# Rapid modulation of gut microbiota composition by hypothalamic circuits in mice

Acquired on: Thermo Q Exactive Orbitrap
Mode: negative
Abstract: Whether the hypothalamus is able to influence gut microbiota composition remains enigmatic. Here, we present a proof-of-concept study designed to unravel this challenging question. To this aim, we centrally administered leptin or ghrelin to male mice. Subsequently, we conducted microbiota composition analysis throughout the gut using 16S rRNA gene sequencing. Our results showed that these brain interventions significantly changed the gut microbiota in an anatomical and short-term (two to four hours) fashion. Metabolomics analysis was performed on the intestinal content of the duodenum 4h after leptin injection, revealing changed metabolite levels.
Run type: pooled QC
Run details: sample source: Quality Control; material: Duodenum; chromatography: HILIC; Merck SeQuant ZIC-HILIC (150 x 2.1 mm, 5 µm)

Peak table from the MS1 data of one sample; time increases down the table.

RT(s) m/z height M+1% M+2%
535 344.1830 1.3e6 - -
535 415.2199 1.1e6 - -
538 256.0595 2.6e7 8 30
538 554.3025 5.2e6 29 30
538 564.3310 3.3e6 30 -
538 231.1353 3.2e6 - -
538 267.1114 1.4e6 - -
538 70.9462 1.4e6 - -
541 558.3343 1.2e7 27 30
541 568.3626 6.5e6 - -
541 556.3184 1.9e6 23 -
541 566.3470 1.1e6 28 -
544 80.9752 3.5e7 - -
544 530.3014 2.2e7 24 30
544 540.3297 1.3e7 28 -
544 265.1191 1.3e6 - -
548 296.6171 6.5e7 31 -
548 80.9753 6.4e7 - -
548 594.2413 1.3e7 30 6
548 297.6150 4.5e6 28 -
548 148.0450 2.4e6 - -
551 82.9723 3.5e7 - -
551 217.0488 2.1e7 6 30
551 245.0434 5.3e6 7 32
551 184.0212 1.6e6 - -
554 197.8087 1.1e7 2 43
554 195.8116 8.6e6 2 -
554 257.8191 2.6e6 - -
554 61.9883 1.8e6 - -
554 201.8028 1.0e6 - -
557 215.0335 1.4e8 7 32
557 70.9461 4.9e6 - -
557 92.0079 2.0e6 - -
557 112.9871 1.7e6 - -
560 80.9753 9.0e7 1 41
560 72.9432 4.4e6 - -
560 128.0366 1.3e6 - -
564 140.9771 5.7e6 - -
564 142.9740 5.6e6 - -
564 195.9768 5.0e6 - -
564 87.9732 4.3e6 - -
564 193.9798 3.8e6 - -
564 89.9704 2.9e6 - -
564 197.9739 2.4e6 - -
564 144.9711 1.7e6 - -
564 123.9505 1.3e6 - -
564 248.9793 1.0e6 - -
567 80.9753 9.0e7 1 40
567 70.9461 7.5e6 - -
567 199.0385 1.1e6 - -
570 218.9657 3.0e6 4 32
570 187.1096 2.1e6 10 -
570 221.0936 1.9e6 - -
570 208.9352 1.8e6 - -
570 289.0694 1.8e6 - -
570 128.0366 1.7e6 - -
570 259.1297 1.0e6 - -
573 160.8432 2.8e7 2 95
573 164.8371 8.5e6 2 11
573 158.8478 1.5e6 - -
577 91.0044 1.6e8 - -
577 133.0155 6.3e7 4 1
577 226.9969 7.6e6 7 -
580 112.9869 5.9e6 3 -
580 231.1352 1.3e6 - -
580 126.9372 1.2e6 - -
580 132.8691 9.9e5 - -
580 116.0730 9.9e5 - -
583 343.1988 2.6e6 15 -
583 379.1755 2.6e6 14 31
583 305.0180 2.3e6 - -
583 258.1455 1.6e6 10 -
583 244.1302 1.5e6 - -
583 150.0241 9.6e5 - -
586 217.1197 4.1e6 10 -
586 251.1036 2.5e6 16 -
586 255.8221 1.8e6 - -
589 161.0465 1.1e6 16 -
593 215.0335 7.7e7 7 31
593 225.0621 5.0e7 7 1
593 179.0571 3.2e7 6 1
593 242.0519 4.4e6 7 -
593 119.0362 2.5e6 - -
593 113.0257 1.9e6 - -
593 71.0139 1.6e6 - -
593 101.0254 1.5e6 - -
593 91.0012 1.1e6 - -
593 259.1295 1.1e6 - -
596 180.0675 1.8e7 9 -
596 288.1562 1.5e6 12 -
596 529.2618 1.4e6 24 -
596 322.1408 1.4e6 - -
602 162.0783 1.6e7 6 -
602 152.0495 5.8e6 - -
602 154.0466 1.9e6 - -
602 251.1037 1.1e6 - -
609 315.1673 1.4e6 - -
609 174.0416 1.2e6 - -
609 351.1439 9.4e5 - -
615 82.9723 2.0e7 - -
615 160.8431 8.8e6 - -
615 162.8402 8.3e6 2 32
615 182.9975 5.6e6 - -
615 101.0254 4.7e6 - -
615 187.9426 1.2e6 - -
618 231.9320 1.2e7 - -
618 152.9970 2.8e6 - -
618 134.0189 2.3e6 - -
618 257.8192 2.2e6 - -
618 337.0443 1.4e6 - -
618 232.9314 1.2e6 21 -
621 254.9817 9.8e6 6 4
621 185.0229 3.6e6 5 -
621 173.0100 1.1e6 9 -
624 91.0043 2.1e8 - -
624 80.9752 5.5e7 - -
624 117.0207 7.1e6 5 1
624 61.9883 6.1e6 - -
624 197.8086 4.2e6 - -
624 195.8115 3.2e6 3 -
624 115.0049 2.4e6 - -
624 255.8222 2.4e6 - -
624 105.0204 2.0e6 - -
624 199.8057 1.9e6 - -
628 128.0366 7.2e6 5 -
628 130.0885 2.7e6 6 -
628 111.0213 1.8e6 5 -
628 209.0672 1.1e6 - -
628 173.0940 1.1e6 - -
628 116.0730 9.7e5 - -
631 366.0801 5.3e6 - -
637 92.0077 4.7e6 - -
640 118.9320 3.6e6 - -
640 148.0450 1.5e6 - -
640 164.0726 1.4e6 9 -
640 120.9290 1.2e6 - -
643 128.9609 1.9e8 2 8
643 296.8824 1.9e7 4 21
643 212.9216 1.5e7 3 13
643 380.8438 9.3e6 5 27
643 464.8049 3.7e6 8 34
643 548.7651 2.3e6 8 40
647 128.9660 1.3e6 - -
647 128.9649 9.5e5 - -
656 91.0044 2.1e8 - -
656 207.9693 1.0e7 - -
656 286.9777 7.4e6 - -
659 124.0086 2.9e8 2 5
659 249.0222 4.0e7 - -
659 125.0080 2.3e6 - -
659 207.0516 1.1e6 8 -
659 125.0056 9.9e5 - -
663 80.9752 2.9e6 - -
663 466.1236 2.6e6 - -
666 387.1146 7.9e6 14 -
666 92.0077 4.6e6 - -
666 93.0088 2.1e6 - -
666 160.0626 1.4e6 - -
666 341.1094 1.1e6 14 -
666 130.0521 9.9e5 - -
669 118.0524 8.5e7 5 1
669 133.0155 6.5e7 4 1
669 123.0628 1.1e7 - -
669 61.9883 4.0e6 - -
669 135.0311 3.6e6 4 2
669 231.9319 3.4e6 - -
669 74.0249 3.0e6 - -
669 331.1623 2.3e6 - -
669 304.1513 1.9e6 - -
669 115.0050 1.6e6 4 -
669 274.1405 1.1e6 - -
672 91.0015 1.5e6 - -
672 191.0504 1.4e6 - -
672 302.1357 1.1e6 - -
675 88.0410 2.6e7 3 -
678 130.0634 1.2e8 4 -
678 245.0433 1.4e7 - -
678 261.1315 1.3e7 - -
678 176.0686 3.3e6 - -
678 131.0604 1.3e6 - -
678 198.0503 1.2e6 - -
682 133.0155 3.9e7 - -
682 110.9866 9.7e6 - -
682 78.9594 1.4e6 - -
685 91.0044 2.0e8 0 1
688 159.0786 4.3e6 - -
688 91.0016 1.5e6 - -
691 146.0470 2.8e7 5 -
691 236.0155 1.1e7 7 -
691 214.0339 1.1e7 - -
691 304.0026 6.5e6 - -
691 371.9902 3.8e6 - -
691 168.0288 2.6e6 - -
694 112.9870 2.2e8 2 1
694 248.9606 5.2e7 5 1
694 180.9740 5.1e7 3 1
694 316.9482 3.2e7 5 2
694 384.9355 1.7e7 6 2
694 452.9226 1.0e7 7 3
694 520.9094 5.9e6 10 -
694 588.8977 3.7e6 10 4
694 656.8859 2.2e6 12 -
697 306.0765 1.0e7 10 -
697 328.0585 7.5e6 - -
697 396.0461 4.5e6 - -
697 464.0334 1.8e6 - -
697 112.9911 1.7e6 - -
697 346.0559 1.1e6 8 -
697 724.8740 1.1e6 12 -
697 112.9902 1.0e6 - -
704 225.0620 1.9e6 - -
704 91.0014 1.5e6 - -
704 387.1144 1.0e6 - -
707 112.9833 1.3e6 - -
710 145.0631 1.8e7 5 -
710 213.0500 7.2e6 - -
710 281.0365 2.7e6 - -
710 323.0287 1.1e6 - -
720 131.0474 2.3e7 4 1
720 112.0530 3.2e6 - -
720 189.0889 2.6e6 - -
720 172.0237 2.5e6 - -
720 199.0343 1.7e6 - -
720 61.9882 1.5e6 - -
720 113.0370 9.9e5 - -
723 104.0364 1.0e7 - -
723 171.0074 6.6e6 3 3
726 91.0044 2.0e8 0 -
726 133.0155 2.2e7 5 1
726 132.0315 2.0e7 4 -
726 231.0183 3.7e6 - -
726 137.0418 1.6e6 - -
733 219.0991 1.8e6 - -
739 61.9883 3.1e6 - -
739 91.0017 1.3e6 - -
739 359.1686 1.3e6 12 -
749 61.9883 3.7e6 - -
749 175.0734 2.8e6 5 -
752 93.0086 1.9e6 - -
756 174.0894 1.3e7 6 -
756 131.0838 3.0e6 - -
756 237.0844 1.2e6 - -
765 214.0494 4.3e7 5 1
765 92.0076 4.5e6 - -
772 133.0155 2.5e7 4 1
772 195.0517 2.1e6 7 -
772 549.1660 9.7e5 22 -
775 96.9705 3.7e6 - -
775 61.9883 3.7e6 - -
775 273.0378 9.2e5 - -
778 128.0366 2.4e6 - -
778 117.0206 2.0e6 4 -
781 205.0836 1.4e6 9 -
791 91.0073 1.4e6 - -
794 91.0044 2.1e8 - -
794 61.9883 4.4e6 - -
797 231.9320 2.1e6 - -
797 91.0013 1.3e6 - -
797 267.1460 1.1e6 - -
797 245.9843 1.0e6 - -
807 91.0044 2.1e8 2 -
807 302.1013 7.2e7 9 2
807 242.0802 7.3e6 6 -
810 559.2045 3.9e6 17 -
813 386.0335 1.0e6 11 8
816 161.0578 9.2e5 - -
832 80.9752 1.5e6 - -
836 191.0682 2.4e6 - -
836 128.0366 2.1e6 - -
836 231.9319 1.4e6 - -
836 232.0942 1.2e6 - -
845 61.9883 5.0e6 - -
849 89.0251 4.6e6 - -
855 91.0043 2.1e8 - -
861 61.9882 4.9e6 - -
861 146.9671 1.6e6 - -
865 92.0076 4.8e6 - -
868 128.0367 1.7e6 - -
874 228.0648 3.3e7 6 1
874 168.0441 4.7e6 4 -
874 411.1303 1.4e6 8 -
881 91.0043 2.1e8 - -
881 93.0086 2.2e6 - -
884 112.0530 4.4e6 - -
890 92.0076 4.9e6 - -
890 128.0366 2.7e6 - -
903 96.9610 8.4e6 - -
903 194.9282 7.3e6 - -
903 61.9883 4.0e6 - -
903 231.9319 1.7e6 - -
913 92.0077 4.6e6 - -
913 89.0251 4.3e6 - -
919 80.9753 1.4e6 - -
929 91.0043 2.1e8 - -
951 61.9883 5.5e6 - -
954 146.9671 2.8e6 - -
964 91.0044 2.3e8 - -
970 154.0634 2.5e7 7 -
970 163.0745 6.6e6 - -
970 217.0582 2.7e6 6 -
970 309.1316 1.8e6 12 -
989 173.1053 1.2e7 6 -
989 89.0251 4.7e6 - -
989 112.0529 3.9e6 - -
999 91.0044 2.2e8 - -
999 128.0366 3.4e6 - -
999 80.9752 1.7e6 - -
999 135.0326 1.2e6 - -
1005 61.9883 5.8e6 - -
1012 112.0529 3.2e6 - -
1028 128.0366 3.4e6 5 -
1031 61.9882 5.6e6 - -
1031 91.0017 1.6e6 - -
1034 91.0044 2.3e8 2 1
1047 61.9883 5.8e6 - -
1056 91.0044 2.2e8 - -
1056 162.8402 1.5e6 - -
1063 91.0043 2.2e8 - -
1079 61.9883 6.1e6 - -
1079 112.0530 2.6e6 - -
1079 160.8431 2.0e6 - -
1082 91.0014 1.9e6 - -
1092 92.0077 5.6e6 - -
1104 61.9883 5.7e6 - -
1104 112.0530 2.7e6 - -
1108 91.0044 2.3e8 - -
1117 160.8431 3.8e6 - -
1117 80.9753 2.0e6 - -
1121 162.8402 4.1e6 - -
1121 117.0206 2.0e6 5 -
1121 111.0213 1.4e6 - -
1124 112.0529 2.8e6 - -
1130 91.0043 2.0e8 - -
1130 146.9672 7.4e6 - -
1130 61.9883 6.0e6 - -
1143 91.0014 1.6e6 - -
1150 91.0043 2.1e8 - -
1153 160.8431 2.8e6 - -
1153 162.8402 2.6e6 - -
1153 126.9372 1.1e6 - -
1156 112.0529 1.9e6 - -
1172 112.0529 1.9e6 - -
1179 187.8618 6.8e6 - -
1179 89.0251 5.2e6 - -
1179 189.8589 4.4e6 - -
1182 91.0043 2.1e8 - -
1195 61.9882 5.6e6 - -
1195 214.8805 2.5e6 - -
1198 160.8431 3.9e6 - -
1214 92.0076 5.0e6 - -
1230 174.9569 2.6e6 3 -
1240 91.0044 2.1e8 - -
1243 61.9883 5.7e6 - -
1285 91.0043 2.1e8 - -
1285 146.9671 8.2e6 - -
1285 93.0086 2.1e6 - -
1288 160.8431 4.3e6 - -
1304 61.9883 5.8e6 - -
1320 61.9883 5.5e6 - -
1323 92.0076 4.9e6 - -
1323 93.0086 2.1e6 - -
1326 146.9671 8.3e6 - -
1333 91.0044 2.0e8 - -
1333 61.9882 5.6e6 - -
1339 91.0044 2.0e8 - -
1339 162.8402 4.1e6 - -
1355 160.8431 4.2e6 - -
1365 91.0044 2.0e8 - -
1368 160.8431 4.4e6 - -
1371 91.0044 2.1e8 2 -
1371 164.8371 1.3e6 - -
1391 61.9883 5.7e6 - -
1394 89.0251 4.8e6 - -
1404 160.8431 3.3e6 - -
1407 146.9671 9.2e6 - -
1407 92.0076 4.6e6 - -
1420 92.0077 4.6e6 - -
1420 93.0086 2.0e6 - -
1439 243.8993 1.9e6 - -
1445 91.0043 2.0e8 - -
1445 146.9671 8.6e6 - -
1458 61.9883 5.7e6 - -
1461 91.0043 2.0e8 2 1
1461 160.8431 3.4e6 - -
1493 91.0043 2.0e8 - -
1497 160.8431 4.3e6 - -
1500 93.0086 2.0e6 - -
1503 91.0015 1.5e6 - -
1513 91.0043 2.0e8 - -
1522 91.0017 1.4e6 - -
1532 214.8806 6.9e6 3 29
1532 92.0076 4.6e6 - -
1535 146.9671 1.0e7 - -
1535 129.9769 9.4e5 - -
1538 191.8559 1.3e6 - -
1542 189.8589 8.1e6 - -
1542 91.0074 1.5e6 - -
1542 241.8992 1.3e6 - -
1545 61.9883 6.8e6 - -
1545 159.8797 1.0e6 - -
